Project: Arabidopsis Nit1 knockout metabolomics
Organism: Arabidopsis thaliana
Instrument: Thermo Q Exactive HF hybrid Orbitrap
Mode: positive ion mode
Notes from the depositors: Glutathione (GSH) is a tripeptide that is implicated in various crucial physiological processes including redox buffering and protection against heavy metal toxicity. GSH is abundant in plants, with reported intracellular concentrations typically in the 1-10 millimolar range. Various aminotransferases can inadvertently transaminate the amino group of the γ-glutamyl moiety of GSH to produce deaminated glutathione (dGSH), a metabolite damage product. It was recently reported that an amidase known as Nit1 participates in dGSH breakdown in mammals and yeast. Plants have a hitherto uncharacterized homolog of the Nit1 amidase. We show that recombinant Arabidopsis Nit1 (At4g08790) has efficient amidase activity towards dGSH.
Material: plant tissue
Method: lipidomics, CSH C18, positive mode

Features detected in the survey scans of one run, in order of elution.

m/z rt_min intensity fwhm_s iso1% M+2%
820.5498 3.25 9.3e5 6 48 -
190.6196 3.25 9.1e5 3 - -
433.7992 3.25 8.8e5 4 68 -
190.6251 3.25 5.8e5 2 - -
141.0006 3.25 3.7e6 27 - -
812.5445 3.25 3.1e6 3 34 12
848.5811 3.25 3.0e6 5 58 17
829.5091 3.25 2.7e6 3 49 14
778.5106 3.25 2.4e6 2 48 -
810.5284 3.25 1.8e6 3 42 -
847.5194 3.25 7.5e5 2 - -
814.4840 3.25 6.6e5 3 - -
599.4332 3.25 5.7e5 2 - -
786.5284 3.25 5.3e5 3 63 -
794.5340 3.26 2.8e6 3 46 -
214.1019 3.26 1.1e6 34 - -
842.5628 3.26 1.0e6 2 - -
298.3110 3.26 5.0e5 2 - -
489.3137 3.27 1.5e6 2 - -
822.5264 3.27 8.1e5 3 - -
495.3804 3.27 7.4e5 2 - -
214.1056 3.27 5.3e5 13 - -
600.4175 3.27 4.9e6 2 - -
780.5257 3.27 3.8e6 2 53 22
557.4436 3.27 2.2e6 2 67 -
682.4667 3.27 2.2e6 2 - -
285.2791 3.27 1.5e6 2 - -
365.3240 3.27 1.5e6 3 12 -
599.4103 3.27 1.4e6 2 - -
249.2579 3.27 1.0e6 2 - -
413.3415 3.27 8.2e5 2 - -
736.5979 3.27 7.4e5 2 137 -
791.5535 3.27 7.0e5 3 50 -
723.6334 3.27 5.8e5 2 - -
500.3354 3.27 5.3e5 3 - -
808.5587 3.28 5.2e6 3 53 15
773.5203 3.28 3.5e6 2 40 17
589.4107 3.28 2.2e6 2 41 -
772.5125 3.28 1.0e6 2 - -
755.5078 3.28 5.7e5 2 31 -
